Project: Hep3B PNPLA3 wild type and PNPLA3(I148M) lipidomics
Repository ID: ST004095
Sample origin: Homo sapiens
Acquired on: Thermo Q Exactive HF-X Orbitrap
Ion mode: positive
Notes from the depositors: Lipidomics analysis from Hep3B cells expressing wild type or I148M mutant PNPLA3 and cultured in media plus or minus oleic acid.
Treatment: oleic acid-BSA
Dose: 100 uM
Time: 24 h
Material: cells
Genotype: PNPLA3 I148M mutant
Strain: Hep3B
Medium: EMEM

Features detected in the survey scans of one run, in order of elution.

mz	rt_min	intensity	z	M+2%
438.3789	21.99	1.1e6	-	-
512.3008	21.99	9.9e5	-	-
1599.4958	21.99	9.6e5	-	-
504.0406	21.99	8.2e5	-	-
246.2426	22.01	6.4e5	-	-
777.6518	22.02	1.3e6	-	-
1017.8781	22.02	1.2e6	1	-
1438.3168	22.02	9.3e5	-	-
713.6549	22.02	9.0e5	-	-
1412.3005	22.02	8.7e5	-	-
1015.8686	22.02	8.5e5	-	-
1068.9523	22.02	8.3e5	-	-
371.3575	22.02	8.1e5	-	-
878.8112	22.02	8.0e5	-	-
1076.9618	22.02	7.1e5	-	-
931.8514	22.02	6.2e5	-	-
703.5401	22.02	5.1e5	-	-
383.3303	22.04	1.0e6	-	-
556.4417	22.04	9.2e5	-	-
1689.5416	22.04	9.1e5	-	-
935.9712	22.04	8.0e5	-	-
725.6077	22.04	8.0e5	-	-
746.5627	22.04	8.0e5	-	-
1717.5650	22.04	7.4e5	-	-
1691.5496	22.04	6.9e5	-	-
955.8083	22.05	3.1e6	1	33
666.6582	22.05	1.9e6	-	-
935.7720	22.05	1.1e6	-	-
1050.9414	22.05	1.0e6	-	-
943.2884	22.05	9.5e5	-	-
926.5788	22.05	8.7e5	-	-
905.8341	22.05	7.0e5	-	-
927.5707	22.05	5.3e5	-	-
944.3052	22.05	5.1e5	-	-
1064.9573	22.07	7.2e6	1	30
798.7120	22.07	5.9e6	1	23
990.9053	22.07	4.7e6	1	42
1851.7248	22.07	1.6e6	1	87
1048.9255	22.07	1.1e6	1	-
575.5032	22.07	8.1e5	1	-
734.6801	22.07	5.5e5	-	-
635.5970	22.08	3.1e6	-	-
636.6005	22.08	2.1e6	1	-
607.5661	22.08	1.3e6	-	-
1825.7117	22.08	1.1e6	1	71
579.5351	22.08	1.1e6	1	-
760.6942	22.08	1.0e6	1	-
850.7851	22.08	9.6e5	-	-
211.1329	22.08	9.2e5	-	-
639.5821	22.08	7.8e5	-	-
913.8195	22.10	6.1e6	1	21
929.7922	22.10	1.7e6	1	24
1022.9126	22.10	8.2e5	1	-
1051.9469	22.10	7.8e5	-	-
761.5877	22.10	6.2e5	-	-
672.5254	22.10	6.1e5	1	-
1053.9324	22.10	6.0e5	-	-
1024.9257	22.11	1.8e6	-	-
549.4873	22.11	1.1e6	1	-
717.6130	22.11	1.0e6	-	-
966.8976	22.11	9.7e5	-	-
1021.8578	22.11	9.2e5	1	-
880.8305	22.11	5.5e5	-	-
1089.9621	22.11	5.4e5	-	-
1005.8843	22.13	2.5e6	1	23
1027.9444	22.13	2.2e6	1	31
1056.9527	22.13	1.6e6	1	-
903.8199	22.13	1.4e6	-	-
1295.2347	22.13	1.4e6	1	43
874.7856	22.13	6.1e5	-	-
852.7991	22.13	4.9e5	-	-
1030.9372	22.14	2.3e6	1	20
995.8402	22.14	1.2e6	1	26
743.6781	22.14	8.3e5	-	-
979.8662	22.16	3.9e6	1	30
1361.2817	22.16	7.0e5	1	-
1026.9406	22.17	1.9e6	-	-
953.8506	22.19	1.6e6	1	20
1090.9738	22.21	5.3e6	1	36
968.8880	22.21	1.4e6	-	-
1025.9307	22.21	1.1e6	-	-
675.6278	22.21	1.1e6	1	-
904.8285	22.21	9.2e5	-	-
998.9125	22.22	1.3e6	1	-
1653.5442	22.24	5.6e5	1	-
1380.2469	22.25	3.4e6	1	60
1047.9821	22.25	3.2e6	1	43
1349.2807	22.25	3.0e6	1	41
918.8846	22.25	2.5e6	1	23
1358.2702	22.25	2.2e6	1	58
725.6876	22.25	2.0e6	-	-
243.2108	22.25	1.9e6	-	-
257.2264	22.25	1.9e6	-	-
723.6781	22.25	1.8e6	1	-
313.1433	22.25	1.4e6	-	-
215.1795	22.25	1.2e6	-	-
420.3185	22.25	1.1e6	-	-
723.5111	22.25	1.0e6	-	-
259.2419	22.25	1.0e6	-	-
679.6354	22.25	1.0e6	1	-
